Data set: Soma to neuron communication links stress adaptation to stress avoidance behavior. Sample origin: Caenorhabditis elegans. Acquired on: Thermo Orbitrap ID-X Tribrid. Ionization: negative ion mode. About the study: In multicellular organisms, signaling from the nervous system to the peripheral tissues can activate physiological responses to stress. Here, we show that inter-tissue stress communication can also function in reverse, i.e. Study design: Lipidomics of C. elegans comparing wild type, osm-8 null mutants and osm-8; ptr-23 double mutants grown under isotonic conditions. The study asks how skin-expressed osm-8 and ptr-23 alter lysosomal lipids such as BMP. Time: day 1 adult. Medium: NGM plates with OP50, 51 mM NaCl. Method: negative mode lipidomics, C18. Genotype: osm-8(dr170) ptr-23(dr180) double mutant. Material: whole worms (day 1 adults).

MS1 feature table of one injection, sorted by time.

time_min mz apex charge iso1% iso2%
4.84 916.533 1.8e5 1 58 -
4.84 435.314 1.4e5 - - -
4.84 391.161 1.3e5 - - -
4.84 484.213 1.3e5 - - -
4.84 461.203 1.3e5 - - -
4.84 369.191 9.9e4 - - -
4.84 403.160 9.2e4 - - -
4.84 871.552 8.6e4 - - -
4.84 327.108 7.2e4 - - -
4.84 332.143 7.0e4 - - -
4.84 411.202 6.4e4 - - -
4.84 511.400 6.3e4 - - -
4.84 409.207 6.3e4 - - -
4.84 383.207 5.4e4 - - -
4.84 478.238 5.3e4 - - -
4.86 373.186 3.3e5 - - -
4.86 289.129 3.0e5 1 27 -
4.86 417.213 2.9e5 1 26 -
4.86 496.174 2.5e5 - - -
4.86 275.114 2.5e5 - - -
4.86 433.208 2.4e5 - - -
4.86 461.239 2.2e5 - - -
4.86 303.145 1.7e5 - - -
4.86 810.492 1.2e5 - - -
4.86 315.108 1.2e5 - - -
4.86 461.275 1.2e5 - - -
4.86 508.282 1.2e5 - - -
4.86 413.181 1.1e5 - - -
4.86 271.082 9.4e4 - - -
4.86 351.220 8.3e4 - - -
4.86 355.212 8.1e4 - - -
4.86 437.239 8.1e4 - - -
4.86 545.296 7.6e4 - - -
4.86 627.413 7.6e4 - - -
4.86 358.195 7.6e4 - - -
4.86 535.312 7.6e4 - - -
4.86 399.166 7.5e4 - - -
4.86 467.410 7.4e4 - - -
4.86 794.497 6.9e4 - - -
4.86 323.150 6.7e4 - - -
4.86 311.114 6.5e4 - - -
4.86 529.374 6.3e4 - - -
4.86 273.171 6.0e4 - - -
4.89 287.114 3.2e5 1 17 -
4.89 299.150 2.9e5 - - -
4.89 255.219 2.9e5 - - -
4.89 255.124 2.7e5 - - -
4.89 343.140 2.5e5 - - -
4.89 259.082 2.5e5 - - -
4.89 415.197 2.5e5 - - -
4.89 375.202 2.1e5 - - -
4.89 890.575 2.1e5 1 34 -
4.89 313.166 2.0e5 - - -
4.89 431.193 1.9e5 - - -
4.89 327.145 1.7e5 - - -
4.89 421.208 1.5e5 - - -
4.89 349.150 1.5e5 - - -
4.89 429.213 1.4e5 - - -
4.89 303.108 1.4e5 - - -
4.89 285.098 1.4e5 - - -
4.89 473.282 1.4e5 - - -
4.89 347.134 1.4e5 - - -
4.89 481.228 1.3e5 - - -
4.89 395.192 1.3e5 - - -
4.89 432.192 1.3e5 - - -
4.89 533.296 1.2e5 - - -
4.89 447.260 1.2e5 - - -
4.89 830.518 1.1e5 - - -
4.89 397.186 1.1e5 - - -
4.89 369.155 1.1e5 - - -
4.89 463.218 1.1e5 - - -
4.89 475.218 1.0e5 - - -
4.89 479.249 1.0e5 - - -
4.89 527.359 1.0e5 - - -
4.89 417.176 9.9e4 - - -
4.89 385.150 9.6e4 - - -
4.89 393.213 9.3e4 - - -
4.89 301.093 9.2e4 - - -
4.89 375.238 9.1e4 - - -
4.89 753.449 8.9e4 - - -
4.89 339.145 8.7e4 - - -
4.89 874.579 8.3e4 - - -
4.89 429.176 7.3e4 - - -
4.89 427.197 7.1e4 - - -
4.89 591.338 6.9e4 - - -
4.89 367.249 6.8e4 - - -
4.89 487.291 6.8e4 - - -
4.89 454.398 6.1e4 - - -
4.89 547.312 6.0e4 - - -
4.89 454.193 6.0e4 - - -
4.89 609.474 5.3e4 - - -
4.92 537.488 3.3e5 - - -
4.92 407.192 2.4e5 - - -
4.92 577.233 2.3e5 1 61 -
4.92 581.191 2.3e5 1 36 -
4.92 343.176 1.9e5 - - -
4.92 535.276 1.7e5 - - -
4.92 465.234 1.2e5 - - -
4.92 385.223 1.1e5 - - -
4.92 571.384 1.1e5 - - -
